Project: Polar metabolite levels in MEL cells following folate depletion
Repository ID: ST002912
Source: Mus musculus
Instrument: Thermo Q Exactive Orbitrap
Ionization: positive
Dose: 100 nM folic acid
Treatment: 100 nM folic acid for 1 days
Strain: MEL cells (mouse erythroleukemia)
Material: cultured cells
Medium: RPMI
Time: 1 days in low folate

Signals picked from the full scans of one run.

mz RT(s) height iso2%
338.341 518 2.2e6 -
209.077 518 2.1e6 -
225.071 518 2.1e6 -
232.042 518 1.5e6 -
174.040 520 1.5e7 1
210.061 520 1.4e7 1
192.050 520 1.1e7 1
146.045 520 1.8e6 -
208.045 520 1.2e6 -
190.034 520 1.1e6 -
148.060 520 1.0e6 -
156.029 520 9.7e5 -
274.092 522 2.2e6 -
276.191 522 1.4e6 -
302.070 525 1.9e6 -
228.071 525 9.9e5 -
285.046 526 1.5e6 -
287.043 526 9.7e5 -
198.097 527 1.6e7 1
713.066 527 1.0e7 82
180.086 527 3.6e6 -
340.046 527 2.9e6 -
177.043 527 1.4e6 -
179.040 527 1.2e6 -
707.074 527 1.1e6 -
120.065 529 1.3e7 -
711.068 529 9.0e6 -
709.071 529 5.0e6 -
717.060 529 4.9e6 42
338.049 529 3.7e6 -
203.052 529 2.2e6 -
336.053 529 2.0e6 -
310.112 529 1.7e6 -
124.999 529 1.7e6 -
130.050 529 1.6e6 -
342.044 529 1.3e6 -
102.055 529 1.2e6 -
283.049 529 1.1e6 -
86.060 529 8.8e5 -
226.128 529 7.8e5 -
380.111 530 2.5e6 -
156.077 531 2.7e7 -
165.088 531 2.2e7 -
125.076 531 4.6e6 -
258.220 531 1.9e6 -
446.053 531 1.8e6 -
444.056 531 1.7e6 -
499.056 531 1.4e6 -
251.124 531 1.3e6 -
110.071 531 1.3e6 -
501.053 531 1.2e6 -
257.972 531 1.1e6 -
164.085 531 1.0e6 -
497.059 531 9.8e5 -
440.060 533 4.0e6 21
448.049 533 1.1e6 -
439.064 533 7.9e5 -
258.095 534 1.3e7 -
336.087 534 1.2e7 -
441.162 534 1.1e7 3
258.098 534 1.0e7 -
257.998 534 3.1e6 -
184.073 534 2.7e6 -
445.162 534 2.7e6 -
305.083 534 2.1e6 -
258.217 534 2.0e6 -
258.083 534 1.9e6 -
258.132 534 1.9e6 -
258.140 534 1.7e6 -
118.079 534 1.3e6 -
304.586 534 1.3e6 -
550.133 534 9.0e5 -
446.158 535 6.7e6 6
261.604 535 3.8e6 -
458.122 535 1.6e6 -
344.072 535 1.3e6 -
261.167 535 9.2e5 -
258.110 536 1.8e9 1
515.212 536 2.8e7 4
284.106 536 2.0e7 -
262.102 536 1.8e7 -
259.107 536 5.7e6 -
104.107 536 5.3e6 -
283.109 536 4.8e6 -
523.198 536 4.1e6 -
296.065 536 3.9e6 -
146.165 536 1.7e6 -
666.131 536 1.6e6 -
98.984 536 1.1e6 -
522.202 536 9.8e5 -
362.083 537 3.1e7 3
361.087 537 8.9e6 -
537.194 537 5.6e6 -
258.001 538 2.2e6 -
277.083 538 1.8e6 -
258.224 538 1.7e6 -
397.153 538 1.7e6 -
132.077 538 1.3e6 -
86.096 538 1.2e6 -
188.176 538 9.4e5 -
134.070 538 8.4e5 -
280.091 540 1.6e7 -
768.120 540 8.3e5 -
132.065 543 1.2e8 -
86.060 543 4.5e6 -
114.055 543 2.2e6 -
90.055 545 3.1e7 -
129.066 545 1.5e7 -
696.141 545 1.3e6 -
258.220 545 8.3e5 -
217.129 547 5.2e6 -
348.070 552 1.1e7 2
329.145 552 8.7e6 2
146.092 552 6.3e6 -
118.086 552 5.4e6 -
237.108 552 9.0e5 -
84.044 554 5.6e6 -
332.561 554 4.6e6 -
131.053 554 2.5e6 -
147.076 556 2.6e8 -
664.115 556 5.1e7 6
123.055 556 7.8e6 -
73.790 556 1.8e6 -
686.097 556 1.6e6 -
73.789 556 1.1e6 -
104.107 559 1.1e7 -
169.058 559 2.4e6 -
101.071 559 2.2e6 -
220.081 559 1.5e6 -
144.982 561 1.7e6 -
130.044 561 1.0e6 -
147.028 561 8.9e5 -
147.076 563 5.0e8 1
130.050 563 1.7e8 1
84.044 563 1.2e7 -
148.073 563 4.0e6 -
102.055 563 1.2e6 -
129.018 565 2.4e6 -
250.047 565 1.0e6 -
130.045 565 9.1e5 -
473.119 568 6.6e6 3
360.060 568 1.2e6 -
368.082 568 9.7e5 -
378.083 569 3.6e6 -
420.106 569 3.1e6 -
155.043 570 2.8e6 -
377.087 570 1.0e6 -
361.182 570 9.3e5 -
133.061 572 1.4e8 1
116.034 572 1.2e7 -
87.055 572 8.4e6 -
493.110 572 2.3e6 4
251.069 572 2.3e6 -
74.024 572 1.2e6 -
134.058 572 8.5e5 -
382.042 573 8.7e5 -
177.039 574 8.9e7 1
141.018 574 1.7e7 -
194.066 574 1.2e7 -
129.018 574 5.1e6 -
383.038 574 3.5e6 -
95.013 574 2.6e6 -
159.029 574 1.5e6 -
88.039 574 8.6e5 -
255.016 574 8.6e5 -
113.023 574 8.2e5 -
276.998 574 7.8e5 -
361.056 576 3.8e6 -
199.021 577 3.1e7 -
375.053 577 3.8e6 4
214.995 577 2.0e6 -
90.055 579 4.0e6 -
372.044 579 3.7e6 -
567.050 579 3.3e6 -
284.028 579 2.5e6 -
104.070 579 1.9e6 -
200.076 579 1.4e6 -
375.040 579 9.0e5 -
308.090 580 5.7e8 4
311.094 580 9.0e6 5
425.044 580 8.0e5 -
179.048 581 3.8e6 -
76.022 581 2.2e6 -
252.071 581 1.3e6 -
233.059 581 1.3e6 -
162.076 581 1.1e6 -
162.022 581 7.8e5 -
399.144 584 2.2e7 5
330.072 584 5.8e6 6
298.096 584 3.4e6 5
391.018 584 2.7e6 -
252.107 584 2.5e6 -
615.174 584 2.2e6 -
346.046 584 1.1e6 -
291.640 584 9.6e5 -
384.114 584 7.8e5 -
76.039 586 2.6e6 -
106.050 586 9.3e5 -
513.139 587 1.5e6 -
184.066 588 1.1e7 -
491.157 588 7.4e6 4
216.063 588 4.6e6 -
184.155 588 1.8e6 -
110.057 588 7.9e5 -
399.129 589 9.3e5 -
184.073 590 1.5e9 1
206.055 590 9.5e6 -
185.070 590 4.8e6 -
125.000 590 3.5e6 -
148.054 590 3.2e6 -
148.065 590 3.1e6 -
98.984 590 1.6e6 -
148.068 590 1.1e6 -
427.105 590 1.1e6 -
86.096 590 1.0e6 -
148.012 590 9.3e5 -
367.139 591 8.6e7 2
148.060 593 5.7e8 1
130.050 593 6.0e7 -
184.082 593 1.0e7 -
102.055 593 1.0e7 -
184.062 593 3.9e6 -
154.074 593 3.4e6 -
184.139 593 2.8e6 -
149.058 593 2.1e6 -
353.108 593 1.5e6 -
550.205 593 9.1e5 -
262.050 595 1.3e7 4
84.044 595 1.2e7 -
389.121 595 1.8e6 -
184.088 595 1.7e6 -
222.029 595 1.3e6 -
148.070 595 8.5e5 -
118.086 597 3.5e6 -
134.045 604 1.0e7 -
139.055 604 2.0e6 -
88.039 604 1.0e6 -
116.034 604 9.2e5 -
428.036 606 8.8e6 2
489.114 610 2.0e6 -
522.136 610 8.9e5 2
234.108 611 4.2e6 -
339.069 612 1.4e7 2
348.070 613 1.1e6 -
118.086 615 4.5e6 -
315.058 615 1.6e6 1
296.064 616 8.0e6 2
608.089 618 1.4e7 5
245.113 618 8.6e6 1
144.982 618 1.5e6 -
630.070 618 1.4e6 -
138.055 618 8.2e5 -
625.115 618 8.1e5 -
324.059 619 1.0e6 -
204.086 620 4.4e6 -
615.154 620 1.7e6 7
166.071 620 8.9e5 -
260.053 624 3.1e6 -
231.097 631 6.3e6 -
349.054 631 1.6e6 2
249.045 634 1.5e6 8
241.031 634 1.4e6 -
146.165 636 8.1e5 -
314.074 643 9.0e5 -
386.096 645 8.1e5 2
283.019 646 7.7e5 -
243.026 647 2.3e6 -
335.073 650 3.7e6 3
273.036 657 6.5e6 2
261.036 658 1.3e6 -
508.019 659 9.1e5 -
508.032 659 8.9e5 -
508.041 659 8.0e5 -
529.970 660 9.3e6 16
546.999 660 9.5e5 15
508.003 661 1.0e8 3
212.095 661 1.6e7 5
428.036 661 5.6e6 3
545.949 661 5.4e6 3
570.998 661 5.0e6 17
348.070 661 3.6e6 2
586.976 661 2.6e6 5
136.061 661 2.5e6 -
97.991 661 1.3e6 -
338.341 663 9.6e5 -
287.063 667 4.2e6 2
346.124 667 9.5e5 -
228.195 668 8.1e5 -
584.088 670 2.9e6 4
405.009 671 3.9e6 -
422.035 671 2.1e6 -
291.129 676 5.8e6 1
118.086 677 4.4e6 -
191.066 677 1.7e6 -
744.082 677 1.4e6 6
123.055 680 2.0e6 -
261.037 685 2.0e6 2
427.095 687 5.6e6 7
375.114 687 4.5e6 2
362.119 687 3.6e6 2
225.016 687 2.1e6 -
278.063 687 1.7e6 2
431.102 687 1.7e6 7
243.026 687 1.3e6 -
127.039 687 1.0e6 -
283.018 687 9.3e5 -
187.000 689 7.8e5 -
470.080 691 4.3e6 4
242.641 691 2.5e6 -
203.150 698 4.0e6 -
467.996 703 2.9e6 3
144.982 703 1.7e6 -
152.047 703 9.1e5 -
344.108 710 2.2e6 2
613.158 715 1.5e7 9
619.165 715 2.2e6 8
616.161 715 1.4e6 12
635.140 715 1.1e6 10
307.083 717 2.5e6 -
277.102 717 1.2e6 -
263.087 724 1.1e6 -
502.002 726 9.2e6 4
484.975 726 7.7e6 4
506.944 726 1.2e6 18
444.031 726 9.6e5 -
249.071 726 8.9e5 -
322.992 733 7.0e6 2
341.003 733 6.3e6 3
238.092 738 1.0e6 -
215.016 740 9.3e5 -
483.991 741 5.3e6 3
189.160 745 2.3e6 -
116.070 761 1.1e6 -
144.982 766 1.7e6 50
146.165 766 8.8e5 -
357.249 766 8.4e5 -
161.128 771 2.9e6 -
306.075 778 1.4e6 5
523.997 783 6.8e6 3
74.096 791 4.3e6 -
455.080 796 2.1e6 3
74.096 802 4.8e6 -
714.559 811 7.8e5 -
255.097 812 1.0e6 -
714.642 812 9.0e5 -
714.725 812 8.5e5 -
155.127 814 1.3e6 -
147.113 823 2.0e6 -
246.181 823 1.7e6 -
74.096 827 5.2e6 -
155.127 827 4.3e6 -
137.103 827 1.1e6 -
175.119 847 4.9e7 -
74.096 850 5.7e6 -
139.123 851 1.7e6 -
74.096 852 5.5e6 -
74.096 857 6.5e6 -
130.097 857 2.7e6 -
175.119 858 1.3e8 -
176.116 858 1.9e6 -
197.101 858 1.2e6 -
349.230 860 1.4e6 -
127.098 861 1.8e6 -
175.113 863 7.8e5 -
185.127 864 1.2e7 -
175.127 864 9.5e5 -
144.982 879 1.0e6 -
74.096 880 6.0e6 -
74.096 883 5.1e6 -
74.096 888 5.1e6 -
74.096 895 5.2e6 -
74.096 915 5.1e6 -
74.096 922 5.0e6 -
74.096 934 4.8e6 -
74.096 946 5.0e6 -
74.096 957 4.6e6 -
74.096 962 4.5e6 -
74.096 977 4.6e6 -
74.096 983 4.6e6 -
74.096 987 4.7e6 -
74.096 995 4.8e6 -
74.096 1002 4.3e6 -
74.096 1008 4.7e6 -
158.165 1025 9.2e5 -
74.096 1032 4.7e6 -
74.096 1039 4.0e6 -
74.096 1049 5.1e6 -
74.096 1060 4.4e6 -
74.096 1093 3.9e6 -
74.096 1108 3.9e6 -
74.096 1113 3.7e6 -
128.953 1113 1.0e6 -
128.953 1123 9.7e6 -
168.946 1126 7.7e6 -
129.957 1133 1.5e6 -
128.948 1135 1.1e6 -
296.917 1143 1.4e7 -
252.928 1143 5.7e6 2
128.958 1143 1.9e6 -
811.802 1143 1.6e6 -
